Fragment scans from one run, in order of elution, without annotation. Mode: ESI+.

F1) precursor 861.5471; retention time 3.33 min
m=232.982 i=42
m=325.030 i=46
m=503.236 i=202
m=517.255 i=381
m=577.272 i=419
m=765.479 i=22
m=801.523 i=101
m=861.545 i=1000

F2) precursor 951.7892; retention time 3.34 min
m=309.213 i=87
m=607.498 i=119
m=667.516 i=1000
m=891.763 i=46
m=951.782 i=181

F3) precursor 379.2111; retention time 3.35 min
m=57.073 i=186
m=121.026 i=141
m=149.023 i=729
m=195.037 i=447
m=214.950 i=344
m=217.013 i=314
m=217.024 i=471
m=256.997 i=137
m=258.943 i=206
m=279.095 i=977
m=280.099 i=1000
m=338.192 i=235
m=338.210 i=392
m=379.210 i=499

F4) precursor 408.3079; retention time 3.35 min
m=81.019 i=158
m=94.026 i=83
m=164.103 i=64
m=178.121 i=95
m=192.136 i=78
m=206.151 i=120
m=220.167 i=95
m=221.175 i=854
m=222.180 i=63
m=250.176 i=1000
m=266.172 i=270
m=294.167 i=76
m=362.301 i=251
m=408.308 i=617

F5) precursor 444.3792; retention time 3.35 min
m=59.063 i=829
m=100.112 i=93
m=310.215 i=40
m=324.227 i=100
m=384.248 i=38
m=444.378 i=1000

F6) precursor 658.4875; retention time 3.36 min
m=157.087 i=18
m=171.101 i=37
m=213.110 i=49
m=227.128 i=89
m=239.242 i=21
m=367.209 i=147
m=385.223 i=373
m=453.356 i=133
m=467.371 i=149
m=469.350 i=119
m=483.370 i=131
m=623.446 i=343
m=641.468 i=49
m=658.482 i=1000

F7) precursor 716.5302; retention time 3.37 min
m=171.103 i=55
m=227.128 i=202
m=397.221 i=561
m=415.235 i=403
m=511.395 i=496
m=601.504 i=33
m=681.493 i=741
m=699.499 i=197
m=716.528 i=1000

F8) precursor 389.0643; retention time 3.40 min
m=116.968 i=298
m=134.977 i=41
m=195.035 i=1000
m=371.052 i=166
m=389.061 i=55

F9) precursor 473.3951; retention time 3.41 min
m=59.064 i=57
m=70.067 i=35
m=88.077 i=866
m=116.971 i=59
m=195.037 i=261
m=237.082 i=89
m=244.192 i=99
m=279.091 i=149
m=410.386 i=47
m=413.257 i=76
m=455.366 i=135
m=455.389 i=49
m=456.260 i=49
m=473.397 i=1000

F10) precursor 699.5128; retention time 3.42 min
m=59.063 i=51
m=59.066 i=19
m=309.209 i=34
m=510.365 i=74
m=540.284 i=61
m=639.267 i=33
m=639.517 i=66
m=682.294 i=17
m=699.514 i=1000

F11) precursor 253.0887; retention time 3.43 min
m=59.063 i=394
m=116.968 i=743
m=134.979 i=56
m=195.036 i=1000
m=253.089 i=98

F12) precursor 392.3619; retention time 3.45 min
m=59.063 i=1000
m=113.059 i=91
m=149.023 i=378
m=150.027 i=193
m=167.034 i=87
m=195.039 i=40
m=234.205 i=59
m=271.940 i=110
m=375.260 i=40
m=375.329 i=49
m=392.362 i=463

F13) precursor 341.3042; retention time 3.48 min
m=59.063 i=1000
m=91.064 i=157
m=99.008 i=122
m=117.018 i=178
m=152.059 i=781
m=165.068 i=527
m=167.085 i=212
m=195.082 i=115
m=229.051 i=745
m=251.048 i=520

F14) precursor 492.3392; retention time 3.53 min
m=100.113 i=40
m=163.015 i=35
m=195.028 i=43
m=251.047 i=123
m=307.105 i=50
m=340.992 i=30
m=363.163 i=76
m=363.180 i=42
m=390.980 i=60
m=419.235 i=129
m=433.258 i=110
m=457.375 i=61
m=475.299 i=218
m=492.342 i=1000

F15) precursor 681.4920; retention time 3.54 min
m=133.089 i=79
m=155.174 i=21
m=177.112 i=23
m=423.202 i=70
m=546.836 i=40
m=621.376 i=21
m=664.454 i=221
m=672.975 i=67
m=681.489 i=1000

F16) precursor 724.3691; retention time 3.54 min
m=88.075 i=573
m=264.262 i=637
m=365.321 i=748
m=366.303 i=1000
m=366.333 i=874
m=393.242 i=388

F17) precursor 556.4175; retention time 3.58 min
m=100.113 i=43
m=195.033 i=43
m=209.115 i=110
m=283.154 i=175
m=313.274 i=298
m=341.309 i=55
m=357.070 i=50
m=359.312 i=45
m=373.093 i=108
m=496.227 i=42
m=521.385 i=1000
m=539.398 i=160

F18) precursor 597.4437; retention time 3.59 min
m=59.062 i=95
m=116.968 i=60
m=195.035 i=200
m=238.999 i=122
m=239.119 i=59
m=402.187 i=62
m=403.206 i=65
m=411.377 i=38
m=412.388 i=107
m=537.214 i=183
m=537.248 i=48
m=537.260 i=38
m=537.282 i=172
m=597.447 i=1000

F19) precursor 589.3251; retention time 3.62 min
m=59.063 i=140
m=100.113 i=45
m=195.033 i=52
m=201.039 i=46
m=201.051 i=39
m=219.058 i=20
m=323.226 i=18
m=395.072 i=206
m=395.225 i=14
m=395.281 i=27
m=589.325 i=1000

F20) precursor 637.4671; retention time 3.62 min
m=133.084 i=35
m=195.034 i=65
m=279.091 i=88
m=377.806 i=34
m=443.239 i=78
m=525.173 i=20
m=577.305 i=21
m=577.403 i=21
m=581.240 i=47
m=581.251 i=31
m=628.917 i=33
m=628.942 i=82
m=628.969 i=65
m=637.462 i=1000

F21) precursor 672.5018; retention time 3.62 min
m=125.096 i=28
m=171.101 i=51
m=227.127 i=215
m=381.225 i=204
m=399.237 i=538
m=467.371 i=327
m=483.365 i=332
m=637.463 i=582
m=655.471 i=59
m=672.502 i=1000

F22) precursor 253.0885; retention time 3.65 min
m=59.063 i=447
m=116.968 i=729
m=134.979 i=56
m=195.036 i=1000
m=253.087 i=92

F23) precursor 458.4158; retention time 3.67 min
m=100.112 i=607
m=323.227 i=255
m=324.227 i=1000
m=341.235 i=43
m=342.235 i=68
m=398.265 i=164

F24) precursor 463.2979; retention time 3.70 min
m=104.992 i=96
m=381.297 i=1000
m=403.275 i=247
m=463.299 i=263

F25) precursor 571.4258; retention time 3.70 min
m=71.088 i=38
m=85.116 i=41
m=89.061 i=68
m=133.087 i=146
m=146.091 i=54
m=177.119 i=67
m=221.139 i=50
m=265.155 i=54
m=562.913 i=313
m=562.938 i=119
m=571.429 i=1000

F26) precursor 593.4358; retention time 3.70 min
m=133.083 i=40
m=155.107 i=17
m=163.113 i=26
m=177.116 i=27
m=221.141 i=20
m=414.293 i=112
m=414.317 i=14
m=576.337 i=49
m=584.933 i=241
m=593.438 i=1000

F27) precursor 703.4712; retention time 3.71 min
m=184.074 i=36
m=264.266 i=19
m=498.376 i=13
m=515.363 i=20
m=630.543 i=40
m=690.566 i=189
m=703.469 i=1000

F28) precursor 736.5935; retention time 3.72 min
m=267.269 i=79
m=268.272 i=68
m=341.304 i=343
m=342.308 i=415
m=343.312 i=218
m=359.315 i=389
m=360.318 i=559
m=361.320 i=355
m=376.340 i=221
m=377.346 i=309
m=378.290 i=875
m=378.345 i=216
m=557.443 i=1000
m=736.595 i=192

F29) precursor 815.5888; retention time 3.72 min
m=323.225 i=275
m=397.261 i=105
m=415.271 i=58
m=457.282 i=1000
m=663.523 i=100
m=681.531 i=107
m=755.566 i=431
m=815.588 i=960

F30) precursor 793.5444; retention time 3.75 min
m=323.226 i=248
m=324.232 i=41
m=397.263 i=111
m=415.273 i=95
m=435.240 i=99
m=489.315 i=44
m=663.520 i=135
m=665.531 i=49
m=681.533 i=202
m=683.537 i=84
m=755.565 i=207
m=757.554 i=24
m=757.578 i=78
m=793.539 i=1000

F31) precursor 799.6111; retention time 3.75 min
m=175.046 i=51
m=399.293 i=134
m=423.303 i=55
m=440.978 i=188
m=441.305 i=1000
m=647.552 i=100
m=665.555 i=298
m=708.264 i=49
m=721.578 i=43
m=739.590 i=573
m=799.613 i=709

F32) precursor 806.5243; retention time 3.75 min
m=181.954 i=109
m=338.202 i=56
m=341.304 i=44
m=412.241 i=33
m=448.213 i=719
m=448.357 i=83
m=678.494 i=105
m=696.507 i=49
m=752.530 i=77
m=770.545 i=145
m=806.520 i=1000

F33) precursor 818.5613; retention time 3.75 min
m=323.225 i=116
m=397.261 i=49
m=460.256 i=531
m=755.568 i=35
m=756.571 i=42
m=818.567 i=1000

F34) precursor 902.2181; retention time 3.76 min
m=323.226 i=208
m=397.264 i=109
m=415.266 i=98
m=460.254 i=103
m=543.902 i=76
m=663.534 i=107
m=681.532 i=186
m=690.561 i=1000
m=723.067 i=832
m=723.578 i=147
m=755.572 i=271
m=902.223 i=144

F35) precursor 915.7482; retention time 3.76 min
m=378.289 i=463
m=557.442 i=1000
m=736.596 i=234

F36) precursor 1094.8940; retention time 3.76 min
m=359.313 i=48
m=376.341 i=54
m=377.346 i=44
m=378.289 i=243
m=557.443 i=1000
m=557.943 i=86
m=736.598 i=312
m=915.748 i=113

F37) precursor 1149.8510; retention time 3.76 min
m=681.529 i=41
m=755.567 i=187
m=791.544 i=1000
m=1149.847 i=120

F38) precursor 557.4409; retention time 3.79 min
m=223.049 i=56
m=245.158 i=103
m=323.224 i=285
m=378.289 i=1000
m=415.270 i=144
m=557.440 i=804

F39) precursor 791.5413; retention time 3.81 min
m=323.225 i=208
m=341.234 i=25
m=397.261 i=100
m=415.271 i=95
m=433.238 i=78
m=489.307 i=22
m=606.551 i=70
m=663.520 i=145
m=681.529 i=218
m=755.568 i=297
m=791.545 i=1000

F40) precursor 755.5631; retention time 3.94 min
m=323.224 i=95
m=396.991 i=12
m=397.270 i=152
m=415.272 i=119
m=517.250 i=14
m=561.325 i=14
m=561.349 i=18
m=591.296 i=18
m=663.519 i=144
m=681.539 i=142
m=695.300 i=13
m=738.492 i=20
m=738.559 i=14
m=755.557 i=1000

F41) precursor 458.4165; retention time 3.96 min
m=83.090 i=64
m=100.113 i=943
m=195.038 i=49
m=323.225 i=418
m=324.227 i=1000
m=342.236 i=82
m=397.980 i=53
m=398.262 i=194
m=458.417 i=742

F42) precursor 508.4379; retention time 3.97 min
m=85.031 i=115
m=116.968 i=23
m=195.036 i=196
m=367.279 i=115
m=379.170 i=14
m=491.292 i=71
m=508.432 i=1000

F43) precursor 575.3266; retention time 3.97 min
m=59.060 i=64
m=217.018 i=1000
m=217.048 i=56
m=381.301 i=95
m=513.177 i=47
m=515.240 i=63
m=515.278 i=63
m=575.325 i=465

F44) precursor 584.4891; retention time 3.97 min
m=89.063 i=103
m=100.113 i=1000
m=177.112 i=59
m=195.035 i=504
m=195.059 i=62
m=196.034 i=310
m=371.229 i=719
m=372.056 i=512
m=389.065 i=87
m=395.398 i=371
m=406.240 i=178
m=480.268 i=364
m=549.431 i=156
m=566.440 i=79

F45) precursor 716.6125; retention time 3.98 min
m=358.308 i=1000
m=381.298 i=309
m=383.207 i=51
m=716.604 i=94

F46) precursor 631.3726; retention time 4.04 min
m=59.063 i=173
m=283.055 i=210
m=344.017 i=175
m=355.066 i=208
m=356.079 i=299
m=357.077 i=206
m=358.071 i=608
m=371.099 i=218
m=372.105 i=280
m=373.097 i=509
m=374.097 i=499
m=448.114 i=239
m=596.177 i=256
m=631.377 i=1000

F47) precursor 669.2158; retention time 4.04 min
m=59.063 i=322
m=572.917 i=18
m=595.120 i=55
m=609.170 i=18
m=669.219 i=1000

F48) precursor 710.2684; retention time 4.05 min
m=89.063 i=75
m=100.113 i=347
m=133.081 i=78
m=135.060 i=22
m=177.110 i=118
m=265.157 i=46
m=288.925 i=16
m=525.420 i=43
m=657.459 i=96
m=692.498 i=49
m=701.441 i=253
m=701.949 i=222
m=710.272 i=1000

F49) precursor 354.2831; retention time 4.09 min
m=55.056 i=52
m=57.072 i=72
m=83.087 i=49
m=88.076 i=632
m=95.087 i=61
m=100.113 i=50
m=103.077 i=311
m=175.132 i=196
m=302.291 i=70
m=319.299 i=49
m=320.304 i=471
m=337.254 i=71
m=337.328 i=1000
m=354.282 i=639

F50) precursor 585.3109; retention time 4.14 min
m=116.969 i=108
m=195.035 i=1000
m=585.310 i=123

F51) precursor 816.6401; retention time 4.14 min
m=177.109 i=11
m=184.072 i=58
m=367.202 i=17
m=385.368 i=11
m=467.374 i=16
m=469.327 i=9
m=491.372 i=12
m=491.391 i=14
m=631.562 i=30
m=765.496 i=12
m=781.561 i=13
m=799.585 i=18
m=799.616 i=84
m=816.639 i=1000

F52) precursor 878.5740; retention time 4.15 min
m=415.180 i=35
m=471.230 i=41
m=527.299 i=130
m=563.225 i=57
m=581.227 i=84
m=583.367 i=32
m=619.280 i=35
m=637.299 i=93
m=675.348 i=69
m=693.363 i=122
m=731.414 i=136
m=749.421 i=136
m=805.484 i=48
m=878.575 i=1000

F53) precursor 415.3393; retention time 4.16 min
m=88.076 i=342
m=95.095 i=133
m=131.068 i=261
m=221.097 i=610
m=232.979 i=278
m=256.951 i=219
m=295.008 i=313
m=295.196 i=235
m=303.084 i=278
m=338.307 i=419
m=341.298 i=674
m=354.908 i=258
m=397.337 i=1000
m=398.197 i=273

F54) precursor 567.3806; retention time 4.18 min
m=369.351 i=58
m=370.354 i=223
m=507.365 i=267
m=549.379 i=11
m=567.376 i=1000

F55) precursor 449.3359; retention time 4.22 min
m=59.063 i=1000
m=449.337 i=924

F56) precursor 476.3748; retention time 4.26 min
m=126.020 i=58
m=126.030 i=195
m=133.081 i=160
m=171.140 i=136
m=177.110 i=369
m=351.366 i=130
m=459.257 i=223
m=459.284 i=743
m=476.372 i=1000

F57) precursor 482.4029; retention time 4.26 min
m=57.078 i=56
m=85.031 i=69
m=89.058 i=165
m=89.068 i=47
m=133.088 i=642
m=177.112 i=99
m=283.176 i=1000
m=283.191 i=168
m=341.295 i=138
m=341.310 i=184
m=441.301 i=157
m=465.379 i=890

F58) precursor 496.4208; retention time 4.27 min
m=89.062 i=322
m=133.085 i=615
m=177.111 i=155
m=184.070 i=264
m=283.169 i=1000
m=283.184 i=164
m=408.416 i=707
m=436.072 i=244
m=479.383 i=936
m=479.482 i=936

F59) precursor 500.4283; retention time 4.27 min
m=83.088 i=107
m=100.112 i=1000
m=233.170 i=45
m=346.941 i=329
m=374.965 i=314
m=465.276 i=477
m=483.356 i=194
m=500.427 i=588

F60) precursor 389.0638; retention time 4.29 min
m=116.968 i=307
m=134.977 i=43
m=195.036 i=1000
m=371.051 i=154
m=389.060 i=61

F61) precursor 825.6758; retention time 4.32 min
m=117.091 i=48
m=175.134 i=81
m=233.175 i=79
m=291.216 i=67
m=541.392 i=1000
m=808.644 i=285
m=825.674 i=669

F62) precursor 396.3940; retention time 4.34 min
m=59.063 i=252
m=71.086 i=58
m=100.113 i=44
m=101.059 i=94
m=113.134 i=71
m=149.023 i=1000
m=249.075 i=89
m=261.149 i=111
m=309.037 i=119
m=361.201 i=52
m=379.211 i=386
m=379.304 i=66
m=396.392 i=199

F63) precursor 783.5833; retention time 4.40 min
m=126.022 i=23
m=184.075 i=37
m=337.252 i=38
m=355.261 i=23
m=462.267 i=136
m=480.277 i=487
m=498.288 i=224
m=724.490 i=21
m=766.565 i=169
m=783.580 i=1000

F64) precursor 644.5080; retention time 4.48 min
m=229.144 i=81
m=313.273 i=135
m=353.230 i=117
m=371.242 i=395
m=437.366 i=61
m=455.371 i=226
m=467.371 i=622
m=591.493 i=46
m=609.469 i=1000
m=644.505 i=926

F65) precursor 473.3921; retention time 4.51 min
m=59.062 i=873
m=116.967 i=343
m=195.036 i=1000
m=237.082 i=265
m=237.092 i=165
m=279.093 i=738
m=471.885 i=48
m=473.398 i=618

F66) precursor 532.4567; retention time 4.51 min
m=116.969 i=101
m=195.036 i=1000
m=532.454 i=594

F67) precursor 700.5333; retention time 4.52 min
m=95.084 i=44
m=227.133 i=177
m=361.325 i=79
m=362.327 i=43
m=381.238 i=133
m=389.073 i=75
m=399.237 i=354
m=495.400 i=249
m=511.393 i=149
m=543.350 i=53
m=602.414 i=139
m=665.479 i=125
m=665.506 i=58
m=700.526 i=1000

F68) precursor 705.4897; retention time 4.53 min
m=104.109 i=7
m=184.078 i=134
m=517.383 i=17
m=670.465 i=133
m=705.496 i=1000

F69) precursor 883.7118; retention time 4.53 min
m=175.137 i=58
m=233.179 i=97
m=599.434 i=1000
m=866.592 i=56
m=866.652 i=44
m=866.690 i=243
m=883.708 i=790

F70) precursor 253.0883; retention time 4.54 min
m=59.063 i=392
m=116.968 i=693
m=134.980 i=42
m=195.036 i=1000
m=253.089 i=105

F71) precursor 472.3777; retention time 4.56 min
m=122.027 i=109
m=134.119 i=49
m=135.068 i=66
m=374.274 i=164
m=376.290 i=833
m=377.296 i=110
m=412.264 i=791
m=412.285 i=62
m=436.307 i=818
m=472.380 i=1000

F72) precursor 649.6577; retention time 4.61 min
m=312.252 i=53
m=312.323 i=1000
m=338.340 i=619
m=397.327 i=57
m=649.660 i=349

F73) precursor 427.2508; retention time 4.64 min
m=88.077 i=30
m=133.016 i=8
m=164.985 i=103
m=178.958 i=14
m=179.001 i=172
m=180.981 i=30
m=194.995 i=36
m=247.064 i=121
m=261.078 i=45
m=263.058 i=13
m=265.078 i=8
m=329.145 i=14
m=345.132 i=8
m=427.250 i=1000

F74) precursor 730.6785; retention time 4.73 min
m=339.291 i=42
m=344.350 i=161
m=393.355 i=1000
m=493.389 i=95
m=730.686 i=356

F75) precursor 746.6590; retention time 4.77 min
m=125.109 i=54
m=184.074 i=70
m=360.326 i=359
m=409.328 i=1000
m=605.541 i=60
m=621.306 i=49
m=728.516 i=60
m=746.657 i=117

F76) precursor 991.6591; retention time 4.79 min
m=370.373 i=78
m=371.241 i=18
m=371.272 i=17
m=371.333 i=34
m=371.371 i=61
m=565.252 i=20
m=621.301 i=70
m=621.324 i=18
m=622.303 i=16
m=622.333 i=21
m=638.310 i=16
m=638.349 i=16
m=720.260 i=17
m=991.657 i=1000

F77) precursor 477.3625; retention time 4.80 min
m=59.063 i=762
m=116.967 i=57
m=195.033 i=56
m=376.296 i=51
m=436.304 i=83
m=436.384 i=83
m=442.343 i=167
m=460.284 i=320
m=477.369 i=1000

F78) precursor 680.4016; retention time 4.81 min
m=59.063 i=1000
m=60.065 i=101
m=453.124 i=49
m=509.181 i=191
m=565.248 i=134
m=621.306 i=715
m=678.187 i=100

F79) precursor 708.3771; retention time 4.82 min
m=88.077 i=115
m=509.183 i=18
m=565.245 i=13
m=621.308 i=146
m=706.100 i=8
m=708.375 i=1000

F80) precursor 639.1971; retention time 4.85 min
m=223.053 i=61
m=272.210 i=47
m=279.115 i=64
m=280.119 i=51
m=335.178 i=72
m=336.181 i=81
m=453.123 i=79
m=454.126 i=101
m=509.185 i=207
m=510.187 i=319
m=565.247 i=96
m=566.250 i=347
m=621.308 i=145
m=622.310 i=1000

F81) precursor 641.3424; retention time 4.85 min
m=510.186 i=41
m=511.189 i=103
m=512.192 i=163
m=567.254 i=52
m=568.256 i=155
m=623.318 i=57
m=624.319 i=1000
m=641.343 i=166

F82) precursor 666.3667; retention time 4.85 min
m=509.183 i=113
m=565.243 i=70
m=621.307 i=853
m=666.364 i=1000

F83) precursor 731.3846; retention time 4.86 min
m=111.093 i=1000
m=125.001 i=46
m=184.075 i=364
m=340.295 i=48
m=392.291 i=85
m=393.296 i=137
m=621.311 i=107
m=696.484 i=45

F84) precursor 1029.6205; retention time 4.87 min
m=621.308 i=109
m=622.311 i=170
m=639.335 i=62
m=643.288 i=1000
m=1029.627 i=445

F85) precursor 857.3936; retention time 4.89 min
m=195.037 i=227
m=237.083 i=1000
m=672.507 i=128
m=725.573 i=63
m=857.381 i=458

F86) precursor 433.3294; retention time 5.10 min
m=71.089 i=216
m=85.103 i=176
m=127.146 i=124
m=141.168 i=118
m=149.023 i=881
m=195.033 i=346
m=195.050 i=100
m=220.101 i=94
m=289.173 i=324
m=293.180 i=109
m=307.198 i=83
m=350.955 i=89
m=416.209 i=97
m=433.326 i=1000

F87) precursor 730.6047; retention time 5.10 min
m=59.063 i=150
m=184.072 i=26
m=227.128 i=22
m=339.287 i=90
m=355.274 i=18
m=392.295 i=48
m=397.257 i=128
m=467.363 i=110
m=589.544 i=12
m=695.553 i=96
m=712.572 i=78
m=713.388 i=26
m=713.418 i=26
m=730.598 i=1000

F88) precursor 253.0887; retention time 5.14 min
m=59.063 i=460
m=116.968 i=746
m=134.978 i=56
m=195.036 i=1000
m=253.089 i=96

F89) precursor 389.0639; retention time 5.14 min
m=116.968 i=275
m=134.979 i=40
m=195.036 i=1000
m=371.055 i=201
m=389.065 i=76

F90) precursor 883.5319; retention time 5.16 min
m=283.018 i=53
m=555.291 i=21
m=623.503 i=509
m=698.518 i=150
m=883.524 i=1000

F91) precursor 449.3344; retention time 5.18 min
m=59.062 i=767
m=116.968 i=644
m=195.034 i=175
m=244.826 i=197
m=255.003 i=1000
m=260.820 i=122
m=273.011 i=208
m=346.931 i=281
m=346.945 i=140
m=372.978 i=146
m=372.989 i=267
m=388.973 i=538
m=431.018 i=693
m=449.330 i=719

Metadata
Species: Mus musculus
Study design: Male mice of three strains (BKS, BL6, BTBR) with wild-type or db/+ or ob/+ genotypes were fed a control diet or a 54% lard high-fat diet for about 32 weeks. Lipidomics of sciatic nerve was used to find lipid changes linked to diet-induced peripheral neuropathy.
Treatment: high-fat diet (54% kcal lard)
Genotype: wild type
Material: sciatic nerve
Strain: BTBR
Time: 36 weeks of age
Method: QTOF positive mode
Study: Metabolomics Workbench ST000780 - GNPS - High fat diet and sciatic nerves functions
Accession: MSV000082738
